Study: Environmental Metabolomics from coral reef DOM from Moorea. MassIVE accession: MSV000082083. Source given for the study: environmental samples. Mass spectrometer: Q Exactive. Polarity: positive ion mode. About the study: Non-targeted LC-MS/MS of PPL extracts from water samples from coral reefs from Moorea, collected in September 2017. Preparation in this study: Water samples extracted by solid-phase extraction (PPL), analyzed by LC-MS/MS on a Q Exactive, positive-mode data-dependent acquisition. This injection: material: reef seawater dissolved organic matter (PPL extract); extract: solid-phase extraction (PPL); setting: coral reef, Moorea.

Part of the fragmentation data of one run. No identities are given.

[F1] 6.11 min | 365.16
99.0442 / 31%; 119.0857 / 21%; 157.1013 / 21%; 171.1172 / 23%; 213.1277 / 21%; 241.1222 / 26%; 255.1377 / 24%; 259.1329 / 21%; 273.1488 / 22%; 287.1281 / 24%; 301.1437 / 38%; 301.1794 / 21%; 319.1538 / 37%; 329.1382 / 31%; 329.1758 / 23%; 347.1490 / 48%; 347.1867 / 31%; 365.1581 / 100%

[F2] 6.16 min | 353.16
119.0858 / 43%; 159.1171 / 47%; 187.1121 / 50%; 229.1229 / 57%; 243.1382 / 47%; 247.1329 / 41%; 261.1487 / 40%; 271.1329 / 47%; 275.1284 / 44%; 289.1435 / 81%; 307.1542 / 56%; 317.1382 / 64%; 317.1751 / 54%; 318.1412 / 40%; 335.1490 / 86%; 335.1857 / 42%; 336.1511 / 56%; 353.1581 / 100%

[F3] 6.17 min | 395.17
119.0858 / 17%; 187.1117 / 17%; 229.1226 / 19%; 243.1383 / 18%; 271.1332 / 19%; 285.1489 / 23%; 289.1438 / 18%; 297.1839 / 26%; 299.1277 / 19%; 303.1590 / 17%; 313.1435 / 24%; 317.1385 / 19%; 331.1541 / 32%; 349.1649 / 19%; 359.1476 / 23%; 359.1879 / 17%; 377.1576 / 36%; 395.1706 / 100%

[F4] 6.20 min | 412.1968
271.1334 / 23%; 285.1487 / 25%; 289.1432 / 18%; 299.1280 / 17%; 303.1592 / 20%; 313.1434 / 31%; 317.1385 / 25%; 331.1541 / 57%; 341.1384 / 18%; 345.1335 / 18%; 349.1649 / 44%; 359.1492 / 52%; 359.1866 / 22%; 363.1444 / 24%; 377.1597 / 100%; 377.1978 / 20%; 395.1702 / 63%; 412.1982 / 18%

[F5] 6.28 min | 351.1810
145.1012 / 33%; 157.1014 / 37%; 159.1169 / 33%; 164.0708 / 66%; 196.0969 / 41%; 201.1489 / 49%; 245.1173 / 34%; 245.1537 / 36%; 269.1543 / 40%; 273.1486 / 35%; 287.1288 / 40%; 287.1643 / 58%; 305.1387 / 39%; 305.1752 / 33%; 315.1591 / 58%; 333.1336 / 44%; 333.1704 / 76%; 351.1804 / 100%

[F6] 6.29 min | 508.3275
89.0599 / 8%; 93.0700 / 7%; 107.0859 / 7%; 109.0650 / 8%; 110.0966 / 43%; 121.0654 / 6%; 123.0805 / 10%; 149.0969 / 7%; 291.1957 / 27%; 427.1767 / 7%; 434.3262 / 11%; 447.3484 / 7%; 472.3071 / 11%; 473.1812 / 8%; 473.2195 / 7%; 490.3170 / 51%; 491.1939 / 8%; 508.3287 / 100%

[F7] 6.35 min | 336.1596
79.0544 / 2%; 107.0492 / 100%; 122.0601 / 1%; 124.0758 / 46%; 213.0912 / 3%; 230.1178 / 57%; 336.1592 / 36%

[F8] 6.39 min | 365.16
109.0649 / 27%; 119.0856 / 28%; 157.1014 / 30%; 171.1170 / 28%; 199.1115 / 31%; 241.1230 / 29%; 255.1377 / 33%; 273.1486 / 36%; 287.1643 / 27%; 301.1435 / 46%; 301.1798 / 43%; 305.1387 / 29%; 319.1543 / 37%; 329.1384 / 35%; 329.1755 / 47%; 347.1491 / 50%; 347.1861 / 58%; 365.1594 / 100%

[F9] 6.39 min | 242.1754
81.0701 / 15%; 95.0856 / 27%; 97.0648 / 7%; 105.0700 / 12%; 119.0856 / 19%; 121.1013 / 9%; 123.0805 / 16%; 133.1012 / 17%; 135.1168 / 10%; 137.1326 / 14%; 147.1169 / 10%; 161.1326 / 100%; 171.1169 / 23%; 179.1432 / 60%; 189.1275 / 40%; 207.1381 / 31%; 225.1487 / 18%; 242.1720 / 9%

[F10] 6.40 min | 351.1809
107.0857 / 35%; 119.0856 / 33%; 145.1011 / 33%; 157.1014 / 41%; 159.1172 / 37%; 171.1171 / 39%; 173.0962 / 35%; 213.1275 / 40%; 259.1319 / 35%; 269.1537 / 38%; 273.1486 / 42%; 287.1642 / 64%; 305.1383 / 43%; 305.1745 / 34%; 315.1589 / 52%; 333.1330 / 37%; 333.1697 / 90%; 351.1807 / 100%

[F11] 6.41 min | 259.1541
79.0545 / 8%; 81.0701 / 6%; 83.0857 / 16%; 93.0700 / 6%; 97.1013 / 67%; 107.0856 / 26%; 109.1012 / 4%; 111.0804 / 3%; 117.0698 / 2%; 125.0962 / 100%; 135.0805 / 20%; 143.1068 / 4%; 153.0911 / 16%; 157.1224 / 5%; 171.1018 / 11%; 189.1123 / 44%; 203.1279 / 40%; 259.1540 / 46%

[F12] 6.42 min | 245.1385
81.0700 / 18%; 83.0857 / 23%; 93.0701 / 16%; 97.1013 / 72%; 107.0856 / 34%; 111.0444 / 17%; 125.0963 / 100%; 135.0803 / 16%; 153.0910 / 14%; 157.1012 / 26%; 171.1018 / 16%; 171.1170 / 17%; 185.0965 / 19%; 185.1330 / 19%; 189.1123 / 83%; 199.1116 / 20%; 227.1281 / 49%; 245.1379 / 68%

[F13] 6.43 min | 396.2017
171.1166 / 12%; 255.1393 / 14%; 269.1539 / 20%; 283.1331 / 15%; 287.1641 / 19%; 297.1484 / 25%; 301.1436 / 21%; 315.1588 / 48%; 319.1544 / 23%; 325.1435 / 16%; 333.1328 / 12%; 333.1695 / 41%; 343.1544 / 50%; 347.1497 / 17%; 361.1270 / 17%; 361.1650 / 100%; 379.1367 / 18%; 379.1756 / 77%

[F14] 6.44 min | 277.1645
83.0858 / 15%; 97.1013 / 61%; 107.0856 / 30%; 115.0390 / 15%; 125.0962 / 100%; 135.0806 / 23%; 153.0911 / 21%; 157.1015 / 12%; 171.1172 / 13%; 189.1124 / 33%; 199.1121 / 12%; 203.1274 / 62%; 213.1276 / 12%; 217.1224 / 19%; 227.1274 / 25%; 231.1383 / 20%; 259.1318 / 14%; 259.1547 / 38%

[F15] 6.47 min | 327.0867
83.0857 / 3%; 88.0217 / 5%; 99.0917 / 3%; 106.0686 / 1%; 110.0966 / 1%; 116.0529 / 69%; 131.0638 / 1%; 165.0517 / 7%; 174.0410 / 1%; 212.1344 / 3%; 213.1422 / 100%; 214.1496 / 2%; 246.1220 / 15%; 247.1299 / 43%; 262.1165 / 2%; 263.1247 / 5%; 327.0868 / 18%

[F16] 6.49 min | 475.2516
81.0702 / 6%; 83.0494 / 7%; 93.0701 / 9%; 95.0495 / 6%; 105.0701 / 6%; 107.0854 / 6%; 109.0650 / 7%; 119.0858 / 8%; 121.1014 / 7%; 123.0806 / 6%; 131.0859 / 6%; 137.0605 / 6%; 147.0808 / 7%; 177.0916 / 6%; 187.1119 / 5%; 417.1578 / 10%; 447.3468 / 7%; 475.2549 / 100%

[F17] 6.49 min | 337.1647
119.0857 / 25%; 145.1016 / 24%; 157.1013 / 26%; 159.1168 / 25%; 171.1171 / 32%; 173.0962 / 23%; 185.1330 / 27%; 213.1274 / 27%; 217.1221 / 24%; 231.1381 / 33%; 245.1537 / 26%; 255.1380 / 29%; 259.1333 / 34%; 273.1485 / 58%; 291.1591 / 37%; 301.1432 / 40%; 319.1541 / 74%; 337.1644 / 100%

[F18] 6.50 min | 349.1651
107.0854 / 25%; 157.1016 / 26%; 159.1170 / 23%; 171.1167 / 23%; 225.1277 / 25%; 229.1230 / 23%; 239.1433 / 23%; 243.1379 / 30%; 257.1537 / 31%; 271.1336 / 25%; 285.1489 / 50%; 289.1431 / 23%; 303.1592 / 47%; 313.1431 / 30%; 313.1799 / 24%; 331.1543 / 58%; 331.1913 / 31%; 349.1641 / 100%

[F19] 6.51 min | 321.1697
119.0856 / 21%; 145.1014 / 23%; 157.1012 / 22%; 159.1171 / 21%; 171.1168 / 22%; 187.1121 / 25%; 201.1272 / 21%; 215.1075 / 26%; 229.1229 / 24%; 229.1587 / 21%; 243.1378 / 25%; 257.1538 / 46%; 261.1495 / 21%; 275.1645 / 40%; 285.1487 / 35%; 303.1227 / 25%; 303.1591 / 69%; 321.1697 / 100%

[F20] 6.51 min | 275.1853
81.0701 / 14%; 85.1013 / 21%; 95.0855 / 15%; 97.0648 / 13%; 101.0598 / 11%; 109.0649 / 11%; 111.0441 / 11%; 113.0597 / 11%; 113.0961 / 32%; 129.0546 / 18%; 137.0598 / 11%; 155.1067 / 10%; 161.1326 / 14%; 175.1482 / 11%; 193.1588 / 82%; 203.1432 / 9%; 221.1538 / 100%; 239.1643 / 49%

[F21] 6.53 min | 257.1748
81.0701 / 11%; 85.1013 / 17%; 95.0856 / 12%; 97.0649 / 26%; 101.0598 / 8%; 109.1012 / 8%; 111.0441 / 9%; 113.0597 / 18%; 113.0961 / 21%; 119.0856 / 8%; 123.0805 / 8%; 125.0598 / 12%; 127.1118 / 11%; 155.1067 / 7%; 161.1326 / 12%; 193.1588 / 100%; 221.1538 / 77%; 239.1643 / 33%

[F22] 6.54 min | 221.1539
81.0701 / 5%; 88.0217 / 8%; 93.0700 / 4%; 95.0856 / 5%; 105.0700 / 7%; 107.0856 / 4%; 109.1014 / 4%; 119.0857 / 9%; 123.0806 / 9%; 127.0390 / 9%; 133.1012 / 7%; 161.0962 / 5%; 161.1327 / 12%; 175.1484 / 5%; 189.0547 / 5%; 193.1589 / 100%; 203.1435 / 6%; 221.1538 / 35%

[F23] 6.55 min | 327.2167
93.0700 / 7%; 95.0857 / 8%; 107.0856 / 6%; 109.0651 / 6%; 119.0856 / 5%; 121.0650 / 8%; 123.0806 / 29%; 125.0963 / 7%; 131.0856 / 8%; 135.0806 / 6%; 145.1014 / 7%; 149.0963 / 47%; 157.1014 / 6%; 161.0962 / 7%; 175.1118 / 6%; 217.1590 / 13%; 273.1849 / 18%; 291.1954 / 100%

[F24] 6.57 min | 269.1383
97.0650 / 4%; 109.0650 / 4%; 111.0806 / 4%; 127.0754 / 11%; 135.1169 / 4%; 139.0755 / 6%; 149.0599 / 8%; 151.0392 / 8%; 167.0705 / 32%; 179.0705 / 5%; 185.0811 / 5%; 197.0810 / 11%; 205.1226 / 14%; 207.1382 / 7%; 223.1331 / 27%; 233.1176 / 9%; 251.1279 / 59%; 269.1383 / 100%

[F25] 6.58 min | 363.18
81.0701 / 87%; 107.0857 / 21%; 123.0805 / 20%; 133.1015 / 24%; 145.1012 / 21%; 157.1014 / 21%; 159.1167 / 21%; 171.1171 / 22%; 243.1380 / 20%; 257.1544 / 20%; 285.1487 / 25%; 299.1644 / 41%; 303.1593 / 20%; 317.1746 / 28%; 327.1595 / 34%; 345.1326 / 22%; 345.1707 / 56%; 363.1808 / 100%

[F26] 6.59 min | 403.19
95.0491 / 3%; 107.0856 / 4%; 109.0649 / 3%; 129.0184 / 4%; 133.1014 / 3%; 135.0802 / 3%; 143.0858 / 3%; 157.1015 / 3%; 161.0965 / 3%; 171.1172 / 3%; 185.0809 / 4%; 291.1959 / 3%; 339.1963 / 3%; 349.1994 / 4%; 357.1700 / 3%; 367.2097 / 100%; 385.1596 / 4%; 385.2073 / 4%

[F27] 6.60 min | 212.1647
79.0545 / 10%; 81.0701 / 37%; 83.0857 / 31%; 93.0700 / 41%; 95.0856 / 18%; 97.0649 / 14%; 107.0856 / 25%; 111.0805 / 13%; 121.1013 / 15%; 135.1168 / 15%; 149.1326 / 75%; 159.1169 / 27%; 166.1592 / 79%; 167.1432 / 19%; 177.1275 / 12%; 184.1696 / 13%; 194.1538 / 10%; 212.1645 / 100%

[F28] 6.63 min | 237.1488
107.0855 / 8%; 109.0650 / 8%; 119.0857 / 9%; 121.0650 / 8%; 131.0856 / 10%; 133.1014 / 13%; 135.0805 / 10%; 145.1015 / 8%; 159.1172 / 20%; 163.0757 / 10%; 163.1120 / 8%; 173.1329 / 9%; 177.0915 / 12%; 177.1267 / 10%; 181.0863 / 12%; 191.1068 / 11%; 219.1380 / 20%; 237.1482 / 100%

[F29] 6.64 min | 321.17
107.0856 / 18%; 133.1013 / 23%; 143.0856 / 30%; 145.1012 / 19%; 159.1170 / 19%; 161.0962 / 36%; 171.1169 / 22%; 173.1326 / 20%; 187.1120 / 21%; 215.1072 / 18%; 215.1428 / 24%; 243.1379 / 24%; 257.1537 / 42%; 261.1482 / 22%; 275.1642 / 25%; 285.1484 / 30%; 303.1591 / 65%; 321.1687 / 100%

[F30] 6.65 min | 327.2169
93.0699 / 8%; 99.0806 / 21%; 105.0701 / 12%; 107.0493 / 13%; 107.0856 / 8%; 109.0650 / 12%; 119.0855 / 8%; 121.0650 / 20%; 121.1014 / 8%; 123.0806 / 10%; 127.0756 / 10%; 135.0806 / 7%; 145.1012 / 8%; 147.0808 / 8%; 219.1383 / 21%; 237.1478 / 9%; 273.1851 / 29%; 291.1954 / 100%

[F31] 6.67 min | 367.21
109.0651 / 21%; 145.1014 / 18%; 159.1172 / 20%; 161.0964 / 19%; 171.1169 / 18%; 187.1122 / 17%; 243.1381 / 27%; 257.1539 / 20%; 271.1330 / 19%; 285.1488 / 28%; 289.1436 / 23%; 303.1591 / 29%; 321.1697 / 21%; 331.1539 / 30%; 332.1575 / 20%; 349.1653 / 28%; 350.1671 / 27%; 367.2104 / 100%

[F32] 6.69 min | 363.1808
107.0857 / 20%; 109.0651 / 21%; 157.1012 / 23%; 165.0480 / 35%; 171.1173 / 20%; 185.1112 / 25%; 211.1115 / 19%; 215.1069 / 19%; 257.1538 / 24%; 271.1679 / 21%; 285.1484 / 28%; 291.1950 / 22%; 299.1644 / 40%; 303.1605 / 21%; 317.1750 / 35%; 327.1599 / 32%; 345.1703 / 59%; 363.1805 / 100%

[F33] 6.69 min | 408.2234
83.0492 / 4%; 85.0285 / 1%; 95.0855 / 1%; 101.0597 / 12%; 111.0441 / 29%; 129.0546 / 14%; 141.0909 / 1%; 147.0652 / 4%; 169.0860 / 6%; 187.0965 / 100%; 227.1278 / 2%; 245.1383 / 25%; 373.1861 / 20%

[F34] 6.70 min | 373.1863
83.0493 / 14%; 85.0286 / 3%; 95.0856 / 4%; 101.0598 / 25%; 111.0442 / 61%; 123.0805 / 3%; 129.0547 / 32%; 141.0911 / 3%; 147.0653 / 8%; 169.0862 / 16%; 187.0967 / 100%; 227.1278 / 10%; 245.1379 / 3%; 373.1874 / 26%

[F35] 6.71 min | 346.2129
83.0604 / 3%; 93.0698 / 2%; 107.0855 / 3%; 109.0762 / 10%; 124.0871 / 100%; 126.1026 / 2%; 170.0926 / 58%; 233.1177 / 2%; 269.1387 / 3%; 279.1211 / 3%; 282.1938 / 3%; 292.1990 / 2%; 297.1337 / 2%; 300.2071 / 16%; 311.1499 / 3%; 328.1581 / 3%; 328.2001 / 5%; 346.2123 / 38%

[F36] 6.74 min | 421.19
89.0598 / 15%; 95.0857 / 14%; 107.0858 / 18%; 109.0649 / 17%; 119.0856 / 14%; 121.0650 / 19%; 121.1014 / 14%; 123.0803 / 14%; 133.1008 / 16%; 165.0555 / 16%; 171.1172 / 15%; 297.1482 / 16%; 311.1642 / 15%; 357.1701 / 19%; 375.1796 / 15%; 385.1637 / 19%; 403.1729 / 27%; 421.1856 / 100%

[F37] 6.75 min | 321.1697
107.0855 / 19%; 119.0857 / 22%; 145.1015 / 20%; 157.1016 / 20%; 159.1170 / 22%; 173.0962 / 25%; 174.9529 / 33%; 201.1276 / 20%; 215.1075 / 19%; 215.1433 / 21%; 229.1225 / 20%; 243.1379 / 27%; 257.1540 / 39%; 261.1494 / 23%; 275.1646 / 37%; 285.1488 / 30%; 303.1592 / 53%; 321.1694 / 100%

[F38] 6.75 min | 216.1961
81.0701 / 30%; 83.0857 / 47%; 93.0700 / 14%; 95.0856 / 21%; 97.0649 / 16%; 97.1013 / 40%; 107.0856 / 31%; 109.1013 / 9%; 111.0805 / 16%; 121.1013 / 25%; 123.1169 / 8%; 125.0962 / 16%; 135.1168 / 10%; 139.1118 / 8%; 163.1483 / 100%; 181.1588 / 51%; 198.1854 / 22%; 216.1962 / 9%

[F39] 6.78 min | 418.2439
83.0494 / 8%; 95.0856 / 3%; 101.0599 / 13%; 111.0442 / 41%; 128.1072 / 40%; 129.0547 / 21%; 141.0911 / 2%; 147.0654 / 5%; 156.1022 / 65%; 169.0862 / 20%; 187.0967 / 17%; 205.1227 / 3%; 214.1441 / 17%; 227.1279 / 17%; 233.1176 / 6%; 245.1386 / 100%; 277.1438 / 4%; 400.2338 / 6%

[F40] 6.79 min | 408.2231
83.0492 / 3%; 95.0855 / 1%; 101.0597 / 11%; 111.0441 / 26%; 129.0546 / 14%; 141.0909 / 1%; 147.0652 / 4%; 169.0860 / 6%; 187.0965 / 100%; 227.1278 / 3%; 245.1383 / 20%; 373.1862 / 28%

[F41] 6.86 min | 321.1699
123.0806 / 67%; 133.1013 / 21%; 137.0962 / 46%; 157.1012 / 19%; 159.1168 / 20%; 161.0963 / 24%; 171.1169 / 19%; 173.0963 / 18%; 173.1326 / 24%; 201.1275 / 40%; 215.1431 / 25%; 243.1381 / 44%; 257.1536 / 36%; 261.1486 / 43%; 275.1639 / 24%; 285.1484 / 77%; 303.1589 / 73%; 321.1690 / 100%

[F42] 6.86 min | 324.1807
97.0650 / 3%; 101.0598 / 4%; 109.1014 / 7%; 115.0755 / 13%; 121.1013 / 21%; 141.0548 / 4%; 151.0391 / 11%; 187.1484 / 3%; 215.1437 / 6%; 217.1594 / 5%; 243.1381 / 9%; 261.1487 / 87%; 271.1328 / 3%; 289.1434 / 10%; 289.1786 / 3%; 306.1738 / 3%; 307.1539 / 100%; 324.1822 / 13%

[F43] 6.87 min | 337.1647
107.0856 / 29%; 133.1013 / 30%; 145.1014 / 29%; 157.1014 / 30%; 159.1170 / 30%; 171.1171 / 38%; 213.1276 / 31%; 217.1228 / 29%; 231.1384 / 33%; 245.1541 / 32%; 255.1378 / 28%; 259.1332 / 43%; 273.1488 / 58%; 291.1590 / 44%; 301.1439 / 52%; 319.1542 / 86%; 319.1905 / 33%; 337.1642 / 100%

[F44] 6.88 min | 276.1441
87.0442 / 20%; 136.0757 / 3%; 149.0961 / 1%; 152.0708 / 3%; 155.0704 / 100%; 173.0810 / 20%; 183.1021 / 3%; 190.0833 / 2%; 191.0913 / 3%; 208.1413 / 2%; 217.1064 / 1%; 230.1253 / 2%; 241.1068 / 10%; 244.0974 / 2%; 248.1265 / 4%; 258.1519 / 2%; 259.1176 / 48%; 276.1425 / 9%

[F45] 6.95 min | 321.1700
88.0217 / 27%; 107.0856 / 22%; 133.1013 / 21%; 145.1013 / 23%; 159.1170 / 25%; 173.0964 / 22%; 187.1270 / 28%; 201.1275 / 23%; 215.1079 / 22%; 215.1417 / 21%; 229.1232 / 21%; 243.1381 / 34%; 257.1541 / 40%; 261.1488 / 22%; 275.1643 / 34%; 285.1487 / 33%; 303.1591 / 71%; 321.1689 / 100%

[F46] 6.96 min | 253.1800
79.0545 / 6%; 81.0337 / 7%; 91.0543 / 6%; 95.0856 / 8%; 99.0805 / 26%; 105.0700 / 7%; 109.1013 / 5%; 119.0856 / 15%; 123.0805 / 13%; 133.1013 / 8%; 137.0962 / 13%; 141.0911 / 6%; 175.1483 / 10%; 177.1275 / 68%; 179.1431 / 8%; 193.1588 / 49%; 221.1539 / 100%; 253.1788 / 24%

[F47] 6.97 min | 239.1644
95.0857 / 18%; 97.0649 / 14%; 99.0806 / 16%; 109.1011 / 11%; 111.0442 / 13%; 113.0598 / 12%; 113.0961 / 12%; 119.0856 / 24%; 123.0805 / 18%; 133.1012 / 15%; 137.0962 / 17%; 155.1069 / 15%; 175.1485 / 13%; 177.1276 / 27%; 193.1589 / 73%; 221.1204 / 12%; 221.1539 / 80%; 239.1635 / 100%

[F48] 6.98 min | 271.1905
81.0701 / 23%; 85.1014 / 8%; 95.0857 / 15%; 97.0650 / 14%; 99.0806 / 16%; 111.0442 / 13%; 113.0599 / 8%; 113.0962 / 12%; 119.0856 / 9%; 123.0806 / 10%; 141.0912 / 10%; 161.1328 / 8%; 175.1485 / 8%; 177.1277 / 26%; 193.1590 / 70%; 221.1541 / 100%; 239.1645 / 15%; 253.1800 / 10%

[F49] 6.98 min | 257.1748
81.0701 / 24%; 83.0493 / 25%; 85.1014 / 38%; 93.0119 / 26%; 95.0856 / 32%; 101.0599 / 100%; 111.0442 / 89%; 113.0962 / 40%; 119.0857 / 19%; 127.0756 / 27%; 129.0547 / 58%; 147.0655 / 31%; 155.1068 / 43%; 175.0900 / 34%; 177.1277 / 22%; 193.1592 / 33%; 221.1539 / 76%; 239.1643 / 78%

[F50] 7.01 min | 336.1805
135.0804 / 7%; 199.1119 / 11%; 213.1120 / 6%; 213.1297 / 12%; 227.1438 / 7%; 241.1226 / 24%; 255.1382 / 39%; 257.1542 / 5%; 259.0972 / 7%; 259.1330 / 15%; 273.1485 / 17%; 283.1329 / 16%; 301.1435 / 88%; 301.1790 / 13%; 304.1549 / 12%; 318.1743 / 10%; 319.1543 / 100%; 336.1828 / 26%

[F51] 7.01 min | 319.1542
95.0857 / 22%; 145.1014 / 22%; 157.1012 / 26%; 159.1170 / 19%; 171.1171 / 25%; 185.1325 / 21%; 199.1119 / 25%; 213.1280 / 28%; 227.1434 / 22%; 231.1382 / 20%; 241.1228 / 29%; 255.1385 / 38%; 259.1336 / 31%; 273.1487 / 38%; 283.1332 / 19%; 301.1435 / 58%; 301.1798 / 31%; 319.1538 / 100%

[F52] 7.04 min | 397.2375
105.0699 / 7%; 107.0856 / 7%; 119.0858 / 9%; 121.1014 / 8%; 123.0807 / 7%; 131.0857 / 7%; 133.1013 / 8%; 145.1013 / 11%; 147.0807 / 7%; 151.0755 / 15%; 159.0807 / 10%; 165.0914 / 8%; 171.1169 / 16%; 177.0912 / 7%; 199.1119 / 10%; 217.1226 / 8%; 281.2223 / 10%; 397.2386 / 100%

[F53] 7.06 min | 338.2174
83.0857 / 7%; 87.0442 / 10%; 89.0598 / 29%; 99.0441 / 15%; 101.0962 / 30%; 103.0754 / 1%; 107.0704 / 1%; 115.0390 / 10%; 117.0910 / 5%; 133.0860 / 8%; 145.1224 / 9%; 151.0966 / 10%; 159.0653 / 100%; 189.1486 / 43%; 207.1592 / 23%; 247.1175 / 4%; 321.1961 / 2%

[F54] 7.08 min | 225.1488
85.0650 / 8%; 95.0856 / 10%; 99.0442 / 7%; 107.0856 / 13%; 109.1013 / 100%; 113.0598 / 6%; 119.0857 / 6%; 121.1012 / 16%; 123.0805 / 8%; 131.0857 / 8%; 147.1170 / 20%; 149.0963 / 29%; 161.1326 / 7%; 165.0912 / 33%; 165.1276 / 13%; 189.1275 / 15%; 207.1382 / 16%; 225.1487 / 30%

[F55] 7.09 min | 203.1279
79.0544 / 7%; 81.0701 / 8%; 83.0858 / 23%; 93.0700 / 9%; 97.1013 / 76%; 107.0856 / 29%; 121.0432 / 6%; 125.0962 / 100%; 135.0806 / 20%; 143.0858 / 5%; 153.0912 / 14%; 157.1015 / 14%; 157.1219 / 6%; 161.0965 / 8%; 175.0756 / 6%; 175.1115 / 5%; 185.0967 / 6%; 203.1261 / 29%

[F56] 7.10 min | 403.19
81.0701 / 4%; 93.0702 / 4%; 95.0492 / 4%; 95.0854 / 5%; 105.0700 / 4%; 119.0853 / 3%; 123.0808 / 5%; 129.0184 / 6%; 133.1008 / 3%; 157.1010 / 4%; 159.1161 / 3%; 167.0680 / 13%; 173.0957 / 3%; 339.1582 / 3%; 359.3060 / 10%; 367.2097 / 100%; 385.1595 / 5%; 385.2003 / 3%

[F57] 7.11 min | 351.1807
101.0598 / 100%; 107.0856 / 9%; 109.0649 / 9%; 119.0856 / 9%; 171.1169 / 9%; 185.1325 / 10%; 203.1068 / 9%; 245.1534 / 10%; 255.1377 / 9%; 259.1339 / 10%; 259.1694 / 9%; 269.1536 / 10%; 273.1483 / 13%; 287.1641 / 19%; 305.1740 / 13%; 315.1588 / 13%; 333.1695 / 27%; 351.1791 / 29%

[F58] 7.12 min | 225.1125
95.0857 / 4%; 97.0649 / 3%; 105.0700 / 4%; 107.0855 / 7%; 109.0650 / 4%; 109.1013 / 7%; 119.0856 / 4%; 121.1014 / 5%; 123.0806 / 11%; 127.0754 / 5%; 137.0963 / 4%; 147.1169 / 4%; 149.0963 / 5%; 151.0756 / 5%; 165.0912 / 100%; 189.1278 / 4%; 207.1381 / 8%; 225.1118 / 4%

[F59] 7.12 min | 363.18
81.0702 / 14%; 95.0857 / 13%; 109.0649 / 15%; 119.0854 / 18%; 145.1012 / 15%; 149.0961 / 13%; 157.1015 / 15%; 161.0965 / 14%; 171.1169 / 15%; 271.1696 / 19%; 281.1536 / 16%; 285.1487 / 18%; 299.1642 / 35%; 303.1591 / 17%; 317.1746 / 32%; 327.1592 / 25%; 345.1699 / 49%; 363.1792 / 100%

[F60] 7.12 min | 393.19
93.0699 / 23%; 107.0857 / 23%; 109.0649 / 22%; 119.0856 / 23%; 133.1013 / 25%; 135.0808 / 24%; 145.1012 / 27%; 171.1168 / 22%; 255.1384 / 28%; 269.1539 / 29%; 297.1485 / 23%; 311.1644 / 28%; 315.1589 / 29%; 329.1754 / 41%; 347.1868 / 26%; 357.1703 / 34%; 375.1806 / 47%; 393.1898 / 100%

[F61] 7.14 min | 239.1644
79.0544 / 15%; 95.0855 / 26%; 97.0648 / 32%; 99.0804 / 18%; 109.1012 / 15%; 113.0596 / 23%; 119.0855 / 20%; 123.0804 / 12%; 125.0597 / 17%; 127.1117 / 15%; 137.0961 / 23%; 155.1066 / 28%; 161.1324 / 11%; 175.1481 / 16%; 177.1273 / 15%; 193.1586 / 100%; 221.1536 / 78%; 239.1640 / 51%

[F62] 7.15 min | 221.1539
79.0544 / 6%; 81.0701 / 6%; 91.0543 / 4%; 93.0700 / 5%; 95.0856 / 7%; 105.0700 / 7%; 109.1013 / 6%; 119.0857 / 10%; 123.0805 / 12%; 133.1013 / 6%; 137.0962 / 8%; 161.1326 / 10%; 165.0912 / 5%; 175.1483 / 7%; 177.1275 / 7%; 193.1588 / 100%; 203.1433 / 6%; 221.1538 / 53%

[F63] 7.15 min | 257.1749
79.0544 / 22%; 95.0855 / 15%; 97.0648 / 23%; 99.0804 / 19%; 109.1012 / 9%; 113.0597 / 18%; 119.0855 / 12%; 123.0804 / 8%; 125.0597 / 12%; 127.1117 / 12%; 133.1012 / 6%; 137.0961 / 12%; 155.1067 / 18%; 161.1325 / 8%; 175.1482 / 20%; 193.1587 / 100%; 221.1537 / 66%; 239.1641 / 27%

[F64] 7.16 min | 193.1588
79.0545 / 100%; 81.0701 / 8%; 91.0543 / 10%; 93.0700 / 6%; 95.0493 / 4%; 95.0856 / 10%; 99.0805 / 15%; 105.0700 / 14%; 107.0856 / 6%; 109.1013 / 9%; 119.0857 / 19%; 123.0805 / 8%; 133.0650 / 4%; 133.1013 / 13%; 137.0962 / 4%; 147.1169 / 7%; 175.1483 / 30%; 193.1590 / 73%

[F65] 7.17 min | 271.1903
81.0701 / 11%; 85.1014 / 21%; 95.0856 / 15%; 97.0650 / 13%; 101.0598 / 11%; 109.1014 / 9%; 111.0442 / 9%; 113.0598 / 11%; 113.0962 / 31%; 125.0599 / 10%; 129.0547 / 24%; 161.1326 / 11%; 179.1431 / 8%; 193.1589 / 71%; 203.1433 / 8%; 221.1540 / 100%; 239.1644 / 18%; 253.1798 / 9%

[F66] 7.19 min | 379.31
107.0856 / 69%; 109.0652 / 56%; 119.0858 / 53%; 142.0865 / 72%; 157.1013 / 52%; 159.1167 / 55%; 171.1169 / 52%; 185.1329 / 53%; 241.1220 / 53%; 269.1542 / 62%; 297.1486 / 59%; 301.1433 / 63%; 315.1590 / 91%; 319.1173 / 68%; 319.1549 / 53%; 333.1705 / 68%; 343.1859 / 54%; 361.1653 / 100%

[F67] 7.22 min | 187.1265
83.0857 / 21%; 88.0216 / 100%; 105.0482 / 4%; 142.0686 / 5%; 187.1264 / 48%

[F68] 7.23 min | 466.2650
83.0493 / 6%; 85.0286 / 2%; 87.0442 / 2%; 95.0856 / 2%; 101.0598 / 13%; 111.0442 / 47%; 123.0806 / 2%; 129.0547 / 16%; 141.0912 / 2%; 147.0653 / 3%; 155.0704 / 4%; 169.0862 / 17%; 173.0811 / 1%; 187.0967 / 41%; 227.1282 / 11%; 245.1386 / 100%; 373.1862 / 16%; 431.2282 / 40%

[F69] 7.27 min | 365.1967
109.0650 / 28%; 145.1012 / 32%; 157.1015 / 34%; 159.1173 / 33%; 161.0963 / 27%; 171.1171 / 32%; 199.1124 / 27%; 203.1063 / 30%; 273.1492 / 28%; 283.1693 / 36%; 287.1643 / 32%; 301.1431 / 27%; 301.1799 / 43%; 319.1539 / 30%; 329.1754 / 49%; 347.1484 / 34%; 347.1858 / 66%; 365.1933 / 100%

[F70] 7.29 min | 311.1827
93.0701 / 13%; 95.0494 / 14%; 95.0858 / 14%; 105.0699 / 15%; 107.0855 / 23%; 119.0857 / 20%; 121.1016 / 13%; 123.0805 / 17%; 133.1013 / 17%; 145.1018 / 16%; 147.1170 / 14%; 159.1171 / 14%; 187.1115 / 16%; 205.1226 / 16%; 219.1381 / 16%; 293.1391 / 18%; 293.1748 / 13%; 311.1830 / 100%

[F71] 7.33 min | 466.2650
83.0493 / 7%; 85.0287 / 2%; 95.0856 / 2%; 101.0598 / 14%; 111.0442 / 54%; 123.0805 / 2%; 125.0962 / 1%; 129.0547 / 19%; 141.0910 / 2%; 147.0653 / 4%; 169.0861 / 20%; 187.0967 / 52%; 227.1280 / 14%; 245.1385 / 100%; 373.1862 / 23%; 431.2281 / 49%

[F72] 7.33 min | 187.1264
81.0701 / 1%; 83.0857 / 20%; 88.0217 / 100%; 91.0541 / 1%; 95.0856 / 2%; 105.0483 / 4%; 109.1013 / 10%; 119.0857 / 1%; 131.0857 / 1%; 137.0965 / 2%; 142.0688 / 4%; 145.1016 / 2%; 159.0802 / 1%; 159.1167 / 1%; 187.1266 / 51%

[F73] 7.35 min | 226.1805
81.0701 / 26%; 83.0857 / 22%; 93.0700 / 11%; 95.0856 / 22%; 97.0649 / 7%; 97.1013 / 15%; 107.0857 / 18%; 111.0806 / 7%; 114.0914 / 6%; 121.1013 / 16%; 124.1122 / 8%; 163.1483 / 35%; 173.1327 / 10%; 180.1749 / 76%; 181.1589 / 13%; 198.1855 / 9%; 208.1698 / 9%; 226.1802 / 100%

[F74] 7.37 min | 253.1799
95.0856 / 15%; 105.0699 / 18%; 107.0855 / 14%; 119.0856 / 33%; 121.1012 / 17%; 133.1012 / 32%; 143.0856 / 23%; 147.1169 / 30%; 157.1013 / 37%; 159.1170 / 100%; 161.0962 / 24%; 173.1326 / 86%; 177.1275 / 21%; 187.1482 / 20%; 199.1482 / 55%; 217.1589 / 46%; 235.1693 / 30%; 253.1783 / 81%
